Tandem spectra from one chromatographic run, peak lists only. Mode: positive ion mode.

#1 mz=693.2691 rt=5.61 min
• (83.0866,4%)
• (102.0640,5%)
• (115.0769,4%)
• (121.1012,3%)
• (144.0760,3%)
• (159.1219,5%)
• (200.7903,5%)
• (269.1272,4%)
• (270.9331,3%)
• (281.9416,4%)
• (307.2177,3%)
• (311.7536,4%)
• (313.2506,3%)
• (351.1205,58%)
• (352.1239,15%)
• (365.0640,4%)
• (365.1369,100%)
• (366.1035,5%)
• (366.1374,36%)
• (379.1283,5%)
• (418.9123,4%)
• (479.5238,5%)
• (512.3832,3%)
• (523.8999,3%)
• (537.4573,3%)
• (604.3398,3%)
• (671.3743,3%)
• (691.2956,3%)

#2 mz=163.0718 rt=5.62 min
• (105.0339,35%)
• (119.0495,4%)
• (120.9837,7%)
• (163.0755,100%)

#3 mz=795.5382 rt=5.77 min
• (136.9285,4%)
• (143.0988,3%)
• (157.1048,4%)
• (171.0434,2%)
• (189.0135,3%)
• (194.9241,2%)
• (201.0997,4%)
• (202.1262,3%)
• (251.1230,3%)
• (327.1566,3%)
• (338.1039,5%)
• (351.7518,4%)
• (365.1540,2%)
• (367.2181,3%)
• (381.1241,2%)
• (459.1902,2%)
• (481.2355,3%)
• (522.6714,3%)
• (536.9427,3%)
• (555.2175,4%)
• (571.0165,3%)
• (653.1154,3%)
• (696.1052,3%)
• (719.6449,3%)
• (757.9289,3%)
• (758.7421,3%)
• (791.5958,2%)
• (795.5433,100%)

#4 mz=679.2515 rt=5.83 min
• (337.1049,100%)
• (338.1070,21%)
• (339.1080,3%)
• (365.1364,57%)
• (366.1396,11%)
• (367.1422,2%)

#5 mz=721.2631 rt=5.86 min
• (101.0598,3%)
• (105.0314,4%)
• (117.0693,3%)
• (133.0881,3%)
• (163.0763,22%)
• (164.0725,5%)
• (165.0907,2%)
• (166.0935,4%)
• (193.1071,3%)
• (200.1212,3%)
• (201.0536,2%)
• (217.0464,4%)
• (276.1539,3%)
• (334.1833,3%)
• (337.1069,2%)
• (351.2453,3%)
• (364.2887,2%)
• (365.0708,3%)
• (365.1355,100%)
• (366.1417,28%)
• (367.1386,3%)
• (379.1147,45%)
• (380.1187,19%)
• (381.1200,5%)
• (440.2247,3%)
• (672.2272,2%)
• (675.6454,2%)
• (719.5709,3%)

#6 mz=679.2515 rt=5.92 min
• (337.1053,65%)
• (338.1085,11%)
• (365.0757,3%)
• (365.1369,100%)
• (366.1399,26%)
• (367.1382,3%)

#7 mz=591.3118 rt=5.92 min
• (163.0752,6%)
• (168.1092,5%)
• (180.1011,36%)
• (181.1019,14%)
• (227.1133,9%)
• (273.1118,5%)
• (273.1586,8%)
• (274.1666,5%)
• (280.1470,5%)
• (299.1422,22%)
• (301.1531,100%)
• (302.1571,25%)
• (303.1707,31%)
• (304.1767,7%)
• (317.2073,5%)
• (349.1161,5%)
• (365.0955,5%)
• (395.3494,5%)
• (419.1221,7%)
• (446.2657,6%)
• (463.4984,5%)
• (466.2343,24%)
• (520.6620,5%)
• (588.4039,9%)
• (589.1403,6%)
• (589.3536,6%)
• (589.4267,7%)
• (591.3199,18%)

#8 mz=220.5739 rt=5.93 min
• (77.0398,8%)
• (83.0495,6%)
• (87.0418,5%)
• (95.0506,6%)
• (105.0097,9%)
• (105.0344,100%)
• (106.0373,4%)
• (130.9788,10%)
• (150.9886,5%)
• (151.9892,6%)
• (160.9948,18%)
• (163.0742,14%)
• (168.9967,8%)
• (179.0021,27%)
• (179.1060,5%)
• (180.9583,6%)
• (191.0179,5%)
• (197.0117,24%)
• (200.0591,12%)
• (209.0096,11%)
• (209.0674,40%)
• (209.2212,6%)
• (212.9860,12%)
• (213.9815,6%)
• (215.0213,49%)
• (216.0267,7%)
• (217.0320,6%)
• (219.0677,5%)

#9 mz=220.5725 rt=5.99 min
• (104.9609,4%)
• (105.0330,100%)
• (106.0461,5%)
• (130.0122,6%)
• (136.9325,4%)
• (145.0345,3%)
• (149.0136,4%)
• (150.9786,7%)
• (160.9892,7%)
• (163.0786,45%)
• (164.0825,8%)
• (165.0568,3%)
• (168.9969,6%)
• (170.9941,3%)
• (172.9944,4%)
• (179.0021,17%)
• (180.0103,4%)
• (197.0122,33%)
• (199.0177,4%)
• (200.0199,5%)
• (200.0474,6%)
• (206.8021,4%)
• (209.0255,6%)
• (209.0664,59%)
• (215.0211,45%)
• (216.0243,11%)
• (218.0713,37%)
• (219.0683,5%)

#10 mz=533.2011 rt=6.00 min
• (105.0330,5%)
• (163.0752,11%)
• (197.0128,2%)
• (215.0224,2%)
• (301.1100,4%)
• (362.1281,100%)
• (363.1305,15%)
• (364.1277,2%)
• (399.1120,7%)
• (503.1373,12%)
• (504.1423,4%)
• (521.1451,2%)

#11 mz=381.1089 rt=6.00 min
• (105.0350,10%)
• (106.0338,8%)
• (151.1095,7%)
• (155.1058,6%)
• (161.0977,7%)
• (163.0725,13%)
• (164.0773,7%)
• (169.1962,5%)
• (185.1331,6%)
• (237.0189,9%)
• (237.9941,7%)
• (253.0985,7%)
• (271.0009,12%)
• (274.9999,6%)
• (279.0719,8%)
• (315.9802,6%)
• (317.2840,5%)
• (321.0669,7%)
• (323.0928,5%)
• (341.1976,7%)
• (359.2142,9%)
• (361.2722,5%)
• (378.2738,7%)
• (379.1289,5%)
• (381.1074,100%)

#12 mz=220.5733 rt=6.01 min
• (105.0337,100%)
• (105.1128,7%)
• (106.0394,10%)
• (133.1025,5%)
• (150.9872,8%)
• (154.9751,10%)
• (157.0524,7%)
• (160.9899,11%)
• (162.9973,4%)
• (163.0752,45%)
• (164.0766,6%)
• (168.9990,7%)
• (178.9584,7%)
• (179.0006,16%)
• (180.0091,7%)
• (194.9792,5%)
• (195.0777,5%)
• (197.0139,41%)
• (197.2028,6%)
• (200.0631,7%)
• (209.0672,36%)
• (211.0258,8%)
• (212.9890,4%)
• (215.0237,78%)
• (216.0231,8%)
• (218.0736,12%)
• (219.0175,4%)

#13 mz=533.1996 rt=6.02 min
• (105.0332,12%)
• (160.9918,2%)
• (163.0756,18%)
• (179.0026,4%)
• (197.0122,4%)
• (215.0254,3%)
• (301.1091,5%)
• (319.0476,3%)
• (362.1280,100%)
• (363.1308,12%)
• (364.1251,3%)
• (381.0986,2%)
• (399.1125,9%)
• (400.1140,3%)
• (503.1372,15%)
• (504.1426,5%)
• (521.1472,6%)
• (522.1501,2%)

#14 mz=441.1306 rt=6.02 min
• (101.0712,21%)
• (105.0312,7%)
• (156.1360,2%)
• (158.1094,2%)
• (163.0757,100%)
• (164.0770,14%)
• (165.0876,4%)
• (252.0310,4%)
• (259.2162,2%)
• (311.0630,6%)
• (343.1585,5%)
• (438.2880,3%)
• (438.7844,2%)

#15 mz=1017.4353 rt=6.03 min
• (163.0735,11%)
• (317.1692,3%)
• (357.0312,3%)
• (365.1344,28%)
• (366.1420,5%)
• (375.0403,7%)
• (450.7292,3%)
• (479.0771,4%)
• (553.2396,4%)
• (555.2542,3%)
• (675.0394,4%)
• (675.2044,6%)
• (675.2874,100%)
• (676.2870,32%)
• (677.2973,21%)
• (678.2857,4%)
• (679.2535,3%)
• (679.3555,6%)
• (681.3014,5%)
• (693.2432,3%)
• (693.2990,11%)
• (694.3073,3%)
• (930.1519,3%)
• (1013.6325,5%)
• (1014.0974,10%)
• (1015.1067,4%)
• (1015.5845,4%)
• (1017.4319,12%)

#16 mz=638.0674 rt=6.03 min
• (80.0538,33%)
• (87.0419,21%)
• (89.0580,58%)
• (123.1181,19%)
• (124.0813,40%)
• (133.0861,100%)
• (155.0995,28%)
• (163.0719,27%)
• (166.0907,50%)
• (175.0960,42%)
• (177.1145,76%)
• (221.1390,35%)
• (247.2077,30%)
• (254.1397,21%)
• (265.1707,21%)
• (291.2318,29%)
• (294.9875,20%)
• (309.1924,31%)
• (337.1062,22%)
• (339.1785,21%)
• (365.1364,76%)
• (366.1451,38%)
• (452.2123,20%)
• (609.3431,21%)
• (627.3245,29%)
• (630.3976,28%)
• (636.0748,46%)
• (636.3972,32%)

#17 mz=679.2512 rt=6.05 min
• (89.0595,4%)
• (133.0856,3%)
• (177.1106,3%)
• (337.1052,39%)
• (338.1091,6%)
• (365.1363,100%)
• (366.1393,18%)
• (367.1453,4%)

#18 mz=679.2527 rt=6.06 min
• (337.1045,35%)
• (338.1078,9%)
• (365.1361,100%)
• (366.1391,22%)
• (367.1423,3%)

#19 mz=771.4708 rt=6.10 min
• (85.1017,3%)
• (87.0435,3%)
• (89.0603,8%)
• (117.0909,3%)
• (133.0861,12%)
• (144.0781,3%)
• (147.0805,2%)
• (165.0940,3%)
• (166.0912,2%)
• (175.0958,3%)
• (177.1124,10%)
• (199.1259,3%)
• (221.1392,3%)
• (243.1507,6%)
• (247.2079,5%)
• (265.1647,6%)
• (291.2299,6%)
• (335.2613,2%)
• (407.2067,4%)
• (451.2311,3%)
• (495.2594,3%)
• (760.4713,4%)
• (760.9722,5%)
• (761.4741,3%)
• (767.5121,4%)
• (768.9865,73%)
• (769.4869,56%)
• (771.4639,100%)

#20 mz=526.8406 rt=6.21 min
• (85.1001,56%)
• (89.0592,80%)
• (102.0662,25%)
• (121.0630,38%)
• (127.1470,21%)
• (131.0696,21%)
• (133.0854,100%)
• (147.0898,16%)
• (165.0871,21%)
• (177.1138,41%)
• (188.1051,18%)
• (199.1275,23%)
• (232.1292,21%)
• (247.2113,21%)
• (254.1532,22%)
• (265.1679,17%)
• (291.2305,25%)
• (314.1673,16%)
• (451.2296,24%)
• (455.2562,40%)
• (455.7633,39%)
• (464.2628,19%)
• (515.8602,25%)
• (518.3250,56%)
• (518.8300,26%)
• (519.3322,27%)
• (524.8715,17%)
• (526.8431,83%)

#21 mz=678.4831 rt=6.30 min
• (85.1018,3%)
• (89.0587,7%)
• (133.0850,14%)
• (220.1388,2%)
• (245.1950,2%)
• (247.2012,5%)
• (265.1656,2%)
• (291.2274,5%)
• (331.2622,2%)
• (337.1078,39%)
• (338.1061,5%)
• (339.1129,3%)
• (365.1359,100%)
• (366.1400,22%)
• (367.1427,4%)
• (379.1530,9%)
• (380.1530,3%)
• (381.1454,2%)
• (385.1958,4%)
• (407.2013,3%)
• (463.2489,3%)
• (496.2565,2%)
• (535.3324,2%)
• (609.3558,2%)
• (661.4528,9%)
• (676.8837,2%)
• (676.9180,3%)
• (678.4823,38%)

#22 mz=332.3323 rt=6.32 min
• (83.0864,3%)
• (91.0545,19%)
• (105.0352,10%)
• (111.1102,2%)
• (113.0975,2%)
• (123.1195,3%)
• (149.0278,3%)
• (149.0595,100%)
• (150.0633,21%)
• (151.0664,5%)
• (160.9876,3%)
• (172.9503,2%)
• (183.1344,3%)
• (183.1843,4%)
• (203.1833,3%)
• (206.9349,2%)
• (235.9828,2%)
• (240.2703,29%)
• (252.9221,2%)
• (257.0990,3%)
• (270.9313,2%)
• (273.1711,2%)
• (275.0721,2%)
• (307.2084,2%)
• (310.0438,2%)
• (314.0600,3%)
• (318.7946,2%)
• (332.3281,92%)

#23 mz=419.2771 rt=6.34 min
• (105.0304,1%)
• (123.0063,1%)
• (127.0376,2%)
• (142.0597,2%)
• (163.0562,5%)
• (163.0760,18%)
• (179.0473,2%)
• (179.1576,1%)
• (180.9915,1%)
• (225.0598,2%)
• (227.1819,2%)
• (235.0327,2%)
• (239.1441,2%)
• (259.8220,2%)
• (290.2285,2%)
• (306.9886,2%)
• (309.1085,1%)
• (323.2328,1%)
• (358.9283,1%)
• (360.0673,1%)
• (361.2334,1%)
• (365.1700,3%)
• (399.3029,1%)
• (416.1358,1%)
• (416.3292,2%)
• (417.0861,2%)
• (417.2451,1%)
• (419.2761,100%)

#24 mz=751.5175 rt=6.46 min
• (85.1025,1%)
• (89.0577,1%)
• (127.1475,1%)
• (133.0872,1%)
• (141.0861,1%)
• (183.2195,1%)
• (184.0747,1%)
• (184.2179,1%)
• (308.9058,1%)
• (319.9336,1%)
• (330.1172,1%)
• (337.1035,1%)
• (343.2280,1%)
• (365.1376,1%)
• (527.8931,1%)
• (580.3481,1%)
• (590.9675,1%)
• (711.9607,1%)
• (730.5593,1%)
• (747.4440,1%)
• (747.5596,1%)
• (748.1191,1%)
• (748.4480,1%)
• (748.5601,3%)
• (749.3765,1%)
• (749.4997,2%)
• (749.5724,1%)
• (751.5189,100%)

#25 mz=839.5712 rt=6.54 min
• (89.0604,2%)
• (133.0861,2%)
• (177.1121,1%)
• (178.1133,1%)
• (184.2175,1%)
• (221.1369,1%)
• (319.9424,1%)
• (813.8285,1%)
• (818.5944,1%)
• (819.6233,1%)
• (835.6213,4%)
• (836.6335,2%)
• (837.6300,1%)
• (839.5713,100%)

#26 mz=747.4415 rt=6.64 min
• (179.0685,3%)
• (259.0339,3%)
• (315.0981,5%)
• (333.1075,3%)
• (389.1700,6%)
• (445.2331,100%)
• (446.2362,23%)
• (447.2394,4%)

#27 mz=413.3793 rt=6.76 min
• (95.0846,27%)
• (106.0801,22%)
• (119.0872,55%)
• (131.0880,24%)
• (144.1001,19%)
• (145.1016,41%)
• (147.1193,39%)
• (159.1153,100%)
• (163.1067,20%)
• (173.1306,31%)
• (181.1032,16%)
• (193.1905,17%)
• (207.1308,21%)
• (214.1752,16%)
• (215.1852,24%)
• (241.1976,34%)
• (255.2088,40%)
• (266.1032,21%)
• (270.2036,22%)
• (283.2724,23%)
• (315.3156,20%)
• (349.2780,17%)
• (393.8074,28%)
• (395.3277,29%)
• (395.3672,96%)
• (396.3761,30%)
• (411.2448,36%)
• (411.3451,25%)

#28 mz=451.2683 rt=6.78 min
• (81.0704,2%)
• (85.1024,2%)
• (115.9680,2%)
• (136.9280,2%)
• (139.1079,2%)
• (151.0758,2%)
• (152.0790,3%)
• (163.0994,2%)
• (191.1092,3%)
• (209.0409,2%)
• (240.1590,2%)
• (291.7590,2%)
• (329.3137,3%)
• (344.0616,2%)
• (351.2143,3%)
• (375.1809,2%)
• (407.0468,2%)
• (409.0903,2%)
• (410.1447,2%)
• (415.3247,2%)
• (422.1868,2%)
• (431.3747,3%)
• (435.2195,2%)
• (435.2637,3%)
• (436.3293,2%)
• (449.1636,3%)
• (449.2479,2%)
• (451.2677,100%)

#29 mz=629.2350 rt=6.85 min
• (115.0882,3%)
• (122.1095,4%)
• (139.1075,4%)
• (157.1223,3%)
• (164.0825,7%)
• (177.1064,3%)
• (222.1101,4%)
• (259.1002,3%)
• (261.1077,11%)
• (291.3414,3%)
• (311.2541,3%)
• (312.2594,6%)
• (325.2103,7%)
• (337.1129,15%)
• (338.1078,13%)
• (409.1249,18%)
• (435.7497,4%)
• (439.2834,3%)
• (507.1991,15%)
• (564.3483,6%)
• (573.3829,3%)
• (586.5603,4%)
• (611.5223,4%)
• (626.3801,3%)
• (626.4700,4%)
• (627.3641,4%)
• (627.4223,4%)
• (629.2358,100%)

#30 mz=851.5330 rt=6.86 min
• (85.1037,5%)
• (116.0116,3%)
• (123.1158,3%)
• (175.9932,5%)
• (203.1269,7%)
• (227.1291,5%)
• (248.9942,4%)
• (346.1970,4%)
• (425.2228,3%)
• (431.9578,7%)
• (509.0260,3%)
• (543.9579,3%)
• (563.9689,9%)
• (584.0436,3%)
• (675.9807,8%)
• (677.0020,4%)
• (805.5208,7%)
• (807.8197,4%)
• (807.8655,5%)
• (808.0026,100%)
• (808.1533,3%)
• (808.8769,4%)
• (809.0024,23%)
• (847.6031,4%)
• (848.5869,5%)
• (849.5730,8%)
• (849.6182,7%)
• (851.5280,80%)

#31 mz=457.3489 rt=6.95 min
• (81.0709,3%)
• (85.0315,3%)
• (89.0580,4%)
• (142.9480,3%)
• (144.0781,4%)
• (159.1312,4%)
• (166.0938,4%)
• (175.0761,4%)
• (180.9791,4%)
• (195.0482,4%)
• (212.2128,5%)
• (216.1481,3%)
• (220.8690,3%)
• (225.0721,4%)
• (263.2405,4%)
• (265.1934,4%)
• (273.1432,3%)
• (278.9149,4%)
• (284.2387,3%)
• (287.1677,3%)
• (337.1004,6%)
• (338.2180,3%)
• (410.3125,3%)
• (449.3138,5%)
• (454.3313,6%)
• (455.1626,3%)
• (455.3548,3%)
• (457.3493,100%)

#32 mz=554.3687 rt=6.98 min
• (101.0730,8%)
• (117.0876,8%)
• (125.1007,6%)
• (133.0853,9%)
• (136.1208,4%)
• (149.0618,5%)
• (157.0997,13%)
• (162.9845,4%)
• (175.1263,5%)
• (186.1259,4%)
• (237.1876,5%)
• (242.2837,6%)
• (244.1668,5%)
• (257.1176,4%)
• (302.2093,4%)
• (323.2568,5%)
• (331.2073,4%)
• (337.1064,11%)
• (435.1946,5%)
• (435.2788,4%)
• (447.3018,7%)
• (450.3408,6%)
• (539.5001,4%)
• (540.4328,4%)
• (551.6261,5%)
• (551.6540,5%)
• (552.3821,5%)
• (554.3742,100%)

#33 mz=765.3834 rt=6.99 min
• (121.0633,3%)
• (153.1249,4%)
• (184.0749,3%)
• (194.7797,4%)
• (322.1387,3%)
• (328.1353,4%)
• (330.2046,4%)
• (332.1394,4%)
• (335.1525,4%)
• (337.1041,41%)
• (338.1044,3%)
• (339.1083,5%)
• (355.9480,4%)
• (365.1518,12%)
• (367.3474,3%)
• (395.1947,5%)
• (424.2502,3%)
• (425.2058,3%)
• (438.2306,4%)
• (451.1324,3%)
• (451.2667,100%)
• (452.2705,29%)
• (454.7926,4%)
• (457.2542,3%)
• (572.0515,3%)
• (689.9888,3%)
• (761.5449,4%)
• (763.5141,7%)

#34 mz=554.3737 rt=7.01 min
• (86.1058,4%)
• (117.0891,12%)
• (135.0773,4%)
• (137.1183,4%)
• (157.0989,4%)
• (163.0680,4%)
• (172.9432,6%)
• (186.1235,22%)
• (196.1525,4%)
• (224.1343,5%)
• (231.0891,4%)
• (242.2852,11%)
• (248.8321,4%)
• (289.1592,4%)
• (292.2214,5%)
• (331.2165,4%)
• (337.1005,15%)
• (349.1428,4%)
• (369.3352,4%)
• (372.2393,4%)
• (373.7119,6%)
• (385.2709,5%)
• (496.3127,5%)
• (533.0810,5%)
• (543.3817,9%)
• (545.3638,4%)
• (551.2766,5%)
• (554.3706,100%)

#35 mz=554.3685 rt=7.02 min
• (81.0312,5%)
• (86.0955,4%)
• (93.0716,4%)
• (95.0903,4%)
• (112.0836,5%)
• (117.0904,4%)
• (147.1167,4%)
• (157.1002,5%)
• (175.1101,5%)
• (175.1460,7%)
• (186.1230,5%)
• (206.1038,5%)
• (227.1690,6%)
• (243.7397,5%)
• (244.1670,6%)
• (337.1062,24%)
• (338.1026,6%)
• (339.1116,5%)
• (339.2852,5%)
• (356.2202,5%)
• (389.2600,7%)
• (447.2747,5%)
• (506.3562,6%)
• (513.3524,4%)
• (522.3096,6%)
• (537.4944,6%)
• (552.4148,6%)
• (554.3738,100%)

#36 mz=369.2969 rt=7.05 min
• (97.0619,4%)
• (125.1336,3%)
• (147.1159,3%)
• (178.9670,2%)
• (220.0503,2%)
• (254.8974,2%)
• (275.0667,3%)
• (283.2036,3%)
• (296.1995,2%)
• (324.3392,2%)
• (336.1877,3%)
• (351.2651,3%)
• (353.2092,3%)
• (356.0656,2%)
• (367.1389,9%)
• (369.2990,100%)

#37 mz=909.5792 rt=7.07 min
• (87.0443,15%)
• (156.0823,5%)
• (226.1246,5%)
• (233.1439,4%)
• (288.0714,5%)
• (320.8770,6%)
• (337.1144,6%)
• (385.1484,4%)
• (402.2220,4%)
• (402.2636,5%)
• (402.8380,4%)
• (427.2132,4%)
• (457.9163,4%)
• (517.3116,4%)
• (519.3690,4%)
• (597.2774,4%)
• (689.4329,4%)
• (740.4375,5%)
• (799.7559,4%)
• (805.5092,6%)
• (863.5596,13%)
• (864.5676,11%)
• (865.6107,4%)
• (890.6050,5%)
• (905.6144,14%)
• (907.2779,4%)
• (907.6017,10%)
• (909.5713,100%)

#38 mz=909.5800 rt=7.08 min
• (87.0438,10%)
• (131.0834,6%)
• (133.0901,4%)
• (145.1039,4%)
• (161.0577,5%)
• (167.1785,3%)
• (209.1270,4%)
• (237.1324,4%)
• (280.1289,6%)
• (321.2453,3%)
• (324.9980,5%)
• (331.2031,4%)
• (337.2773,7%)
• (359.2126,4%)
• (407.2219,3%)
• (423.2485,4%)
• (464.2989,4%)
• (479.1412,4%)
• (593.2164,5%)
• (665.5886,6%)
• (766.3771,4%)
• (805.5374,5%)
• (863.5681,11%)
• (905.5115,5%)
• (905.6315,12%)
• (907.5278,7%)
• (907.5870,6%)
• (909.5778,100%)

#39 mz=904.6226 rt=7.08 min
• (87.0432,100%)
• (135.1213,21%)
• (156.9861,18%)
• (158.1192,22%)
• (164.9334,33%)
• (171.0795,20%)
• (175.1281,19%)
• (198.0816,16%)
• (200.9409,17%)
• (204.1394,18%)
• (207.1168,18%)
• (209.0527,17%)
• (216.1546,20%)
• (271.1619,18%)
• (281.6869,20%)
• (310.1844,20%)
• (362.8463,21%)
• (375.1768,20%)
• (419.8375,16%)
• (495.9644,18%)
• (589.3049,24%)
• (593.3464,20%)
• (603.3413,27%)
• (863.4407,19%)
• (863.5703,34%)
• (864.5760,19%)
• (900.5688,17%)
• (902.5547,42%)

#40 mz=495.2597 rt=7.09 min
• (97.0605,9%)
• (127.1106,10%)
• (137.1045,11%)
• (155.0137,13%)
• (167.1046,11%)
• (177.1153,9%)
• (229.0667,10%)
• (240.0284,8%)
• (257.2879,16%)
• (269.3053,8%)
• (282.1287,14%)
• (322.3439,8%)
• (323.3526,9%)
• (344.8365,8%)
• (366.2095,8%)
• (372.9827,9%)
• (383.1300,14%)
• (385.1603,10%)
• (430.7472,17%)
• (439.1932,21%)
• (440.2610,9%)
• (475.2940,8%)
• (475.3440,9%)
• (476.2990,10%)
• (479.3798,15%)
• (493.2237,9%)
• (493.3369,27%)
• (495.2576,100%)

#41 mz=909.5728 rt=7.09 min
• (105.0705,7%)
• (142.0259,5%)
• (142.9470,5%)
• (169.0273,5%)
• (184.0660,5%)
• (203.1274,5%)
• (223.0849,6%)
• (263.2039,5%)
• (287.8819,5%)
• (316.8688,7%)
• (337.1071,6%)
• (364.8783,5%)
• (394.8468,5%)
• (479.3493,6%)
• (496.1796,7%)
• (496.7968,6%)
• (527.3424,11%)
• (529.3579,6%)
• (630.4879,7%)
• (635.8971,5%)
• (665.4888,6%)
• (666.4566,5%)
• (863.5837,25%)
• (881.2460,8%)
• (905.6693,8%)
• (906.4539,7%)
• (907.5236,7%)
• (909.5714,100%)

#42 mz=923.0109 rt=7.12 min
• (245.9366,6%)
• (247.9319,13%)
• (250.9140,5%)
• (256.9650,4%)
• (319.9333,5%)
• (321.9272,10%)
• (337.1048,3%)
• (342.9206,3%)
• (431.9521,3%)
• (433.9445,5%)
• (453.9522,8%)
• (454.9389,4%)
• (543.9585,4%)
• (545.9565,6%)
• (563.9716,3%)
• (565.9639,15%)
• (566.9509,3%)
• (657.9651,6%)
• (677.9758,30%)
• (678.9761,6%)
• (789.9908,49%)
• (790.9896,6%)
• (923.0132,100%)

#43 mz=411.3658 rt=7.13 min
• (97.0993,8%)
• (115.0513,7%)
• (116.0600,8%)
• (129.0616,10%)
• (131.0862,7%)
• (145.1033,6%)
• (148.1217,8%)
• (149.0627,16%)
• (156.0892,5%)
• (158.1062,9%)
• (163.1243,9%)
• (169.0447,7%)
• (189.1255,7%)
• (211.1472,8%)
• (252.1892,9%)
• (253.1905,7%)
• (261.0952,6%)
• (266.8813,6%)
• (273.1414,6%)
• (285.1996,6%)
• (292.8695,6%)
• (383.3627,6%)
• (393.3654,13%)
• (395.8907,7%)
• (401.1715,6%)
• (408.7555,6%)
• (409.0853,7%)
• (411.3630,100%)

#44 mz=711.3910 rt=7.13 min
• (89.0588,6%)
• (109.0641,6%)
• (141.1263,6%)
• (142.9547,9%)
• (207.0502,6%)
• (274.2307,7%)
• (289.0976,7%)
• (299.1809,7%)
• (337.1054,13%)
• (338.9359,7%)
• (365.1330,13%)
• (366.1399,24%)
• (367.1446,11%)
• (395.3658,6%)
• (409.2883,7%)
• (419.1707,6%)
• (430.3616,7%)
• (478.8196,6%)
• (545.3563,7%)
• (578.2840,6%)
• (613.4100,100%)
• (614.4113,33%)
• (615.4119,24%)
• (621.2196,6%)
• (654.3870,7%)
• (697.1549,8%)
• (708.3646,6%)
• (709.4497,20%)

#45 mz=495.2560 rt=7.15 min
• (89.0601,4%)
• (93.0751,5%)
• (119.0705,4%)
• (176.1265,4%)
• (183.2129,4%)
• (191.0204,4%)
• (203.1848,4%)
• (205.0218,4%)
• (252.0519,4%)
• (270.3003,4%)
• (277.2153,4%)
• (283.1721,5%)
• (340.3525,4%)
• (355.2335,4%)
• (363.1699,9%)
• (373.0913,5%)
• (383.1429,4%)
• (384.2282,4%)
• (413.3404,6%)
• (439.3010,5%)
• (459.2441,6%)
• (475.3153,4%)
• (479.3857,6%)
• (480.3975,11%)
• (493.3216,9%)
• (493.3567,7%)
• (493.5371,5%)
• (495.2564,100%)

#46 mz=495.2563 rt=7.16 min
• (87.0464,4%)
• (89.0594,7%)
• (99.0820,3%)
• (99.1135,3%)
• (117.0934,8%)
• (139.0406,4%)
• (177.1181,3%)
• (191.1778,6%)
• (218.1965,3%)
• (251.0524,6%)
• (252.0577,3%)
• (283.1684,6%)
• (284.1764,7%)
• (294.2248,4%)
• (307.0885,3%)
• (363.1632,3%)
• (391.8492,4%)
• (398.8243,3%)
• (439.1971,5%)
• (441.2483,3%)
• (472.8263,4%)
• (475.2958,7%)
• (475.3352,3%)
• (477.3036,3%)
• (479.3943,6%)
• (492.2495,4%)
• (493.3351,14%)
• (495.2577,100%)

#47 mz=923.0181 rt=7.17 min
• (229.9229,8%)
• (245.9391,5%)
• (247.9336,21%)
• (248.9150,5%)
• (250.9136,7%)
• (268.9223,3%)
• (299.9284,6%)
• (319.9316,7%)
• (321.9285,15%)
• (341.9363,7%)
• (431.9438,3%)
• (433.9429,5%)
• (451.9528,4%)
• (453.9492,10%)
• (454.9360,4%)
• (543.9651,4%)
• (545.9516,5%)
• (563.9667,3%)
• (565.9622,20%)
• (566.9659,3%)
• (655.9749,4%)
• (657.9683,7%)
• (677.9754,40%)
• (678.9757,7%)
• (789.9904,56%)
• (790.9916,9%)
• (807.9931,3%)
• (923.0132,100%)

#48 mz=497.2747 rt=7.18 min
• (83.0798,2%)
• (101.0614,2%)
• (111.1178,5%)
• (151.9857,2%)
• (165.1313,3%)
• (184.0711,2%)
• (215.1397,3%)
• (233.1458,3%)
• (282.2216,3%)
• (282.8300,3%)
• (355.2822,3%)
• (357.2937,3%)
• (359.2404,2%)
• (364.1786,5%)
• (371.1796,2%)
• (377.3234,4%)
• (385.1482,5%)
• (420.3610,3%)
• (441.2102,14%)
• (442.2101,4%)
• (453.3094,3%)
• (494.5660,6%)
• (495.1551,2%)
• (495.2563,57%)
• (495.3408,4%)
• (495.4299,2%)
• (495.5674,8%)
• (497.2742,100%)

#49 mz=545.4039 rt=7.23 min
• (121.0941,4%)
• (123.0799,5%)
• (133.0850,5%)
• (175.1192,4%)
• (177.1153,7%)
• (179.1162,4%)
• (188.0899,5%)
• (235.0835,4%)
• (262.1074,4%)
• (263.2405,4%)
• (321.0045,5%)
• (338.0409,4%)
• (349.2000,4%)
• (365.1336,10%)
• (374.3389,4%)
• (388.8212,5%)
• (397.3211,4%)
• (406.9833,4%)
• (423.3366,5%)
• (437.2629,6%)
• (479.2097,4%)
• (496.2758,4%)
• (525.4150,5%)
• (527.4120,5%)
• (536.8038,4%)
• (542.4189,4%)
• (543.2618,4%)
• (545.4072,100%)

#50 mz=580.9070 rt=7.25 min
• (99.0824,36%)
• (117.0929,100%)
• (124.0514,23%)
• (137.0643,28%)
• (175.1208,29%)
• (190.9978,23%)
• (192.1305,36%)
• (214.1379,39%)
• (215.1452,73%)
• (222.1359,27%)
• (273.1904,88%)
• (365.1486,24%)
• (385.1598,35%)
• (387.2363,28%)
• (390.2545,21%)
• (399.3844,49%)
• (459.1872,23%)
• (485.1271,21%)
• (487.3159,23%)
• (546.3586,27%)
• (572.4286,36%)
• (576.3702,33%)
• (577.3693,59%)
• (578.0029,28%)
• (578.2799,22%)
• (578.6586,22%)
• (579.3501,44%)
• (580.9062,28%)

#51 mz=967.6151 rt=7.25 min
• (87.0483,5%)
• (117.0705,4%)
• (118.9627,5%)
• (225.1201,7%)
• (227.1565,5%)
• (251.0502,4%)
• (331.1944,5%)
• (337.0932,5%)
• (338.1064,5%)
• (407.2044,5%)
• (433.7430,6%)
• (453.7506,5%)
• (522.8729,6%)
• (565.2360,4%)
• (691.4711,6%)
• (707.0668,5%)
• (767.3931,5%)
• (863.5648,8%)
• (868.4481,5%)
• (921.6216,12%)
• (926.3104,6%)
• (949.6660,6%)
• (963.3839,6%)
• (963.6451,5%)
• (964.6795,10%)
• (965.6031,11%)
• (965.7048,7%)
• (967.6198,100%)

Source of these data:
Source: Homo sapiens
Acquired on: maXis
This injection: material: feces
Dataset: Danone fermentation study
Keywords: fecal, fermentation, fermented foods
Accession: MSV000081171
